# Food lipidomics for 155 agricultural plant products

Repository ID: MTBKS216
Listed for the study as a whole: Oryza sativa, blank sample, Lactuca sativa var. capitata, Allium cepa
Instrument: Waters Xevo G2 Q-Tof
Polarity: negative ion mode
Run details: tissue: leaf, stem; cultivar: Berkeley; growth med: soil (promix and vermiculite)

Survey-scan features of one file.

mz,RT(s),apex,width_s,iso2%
232.7656,846,2.5e2,5,-
276.7390,846,2.6e2,2,-
174.9534,846,1.8e2,2,-
320.7209,846,1.8e2,4,-
141.8661,847,2.6e2,5,-
205.9386,847,1.6e2,2,-
176.8425,847,5.9e2,4,-
187.8643,847,3.4e2,3,-
123.0566,848,1.8e2,4,-
206.9714,848,3.0e2,2,-
106.0402,848,2.5e2,2,-
134.8665,848,6.5e2,2,-
203.9415,848,2.0e2,1,-
320.7149,849,2.6e2,3,-
256.9596,849,2.5e2,2,-
137.0087,849,2.2e2,2,-
160.8470,849,1.5e2,2,-
210.9513,849,6.2e2,4,-
322.7120,849,3.1e2,4,-
137.0325,849,1.5e2,2,-
219.8450,849,1.9e2,1,-
276.7377,850,2.6e2,3,-
324.7199,850,1.6e2,3,-
144.8808,850,2.1e2,3,-
228.9717,850,1.9e2,4,-
184.9181,850,2.2e2,2,-
695.4630,850,1.6e2,2,-
109.0434,850,5.2e2,1,-
168.8867,850,2.4e2,1,-
166.9102,850,1.6e2,2,-
160.8404,851,1.9e2,2,-
206.9694,851,4.0e2,2,-
187.8623,851,3.8e2,1,-
162.8384,851,3.0e2,2,-
189.8602,851,3.1e2,2,-
186.8593,851,1.8e2,2,-
176.8458,852,5.8e2,2,-
210.9459,852,4.1e2,4,-
106.0404,852,3.0e2,2,-
221.7999,852,4.0e2,1,-
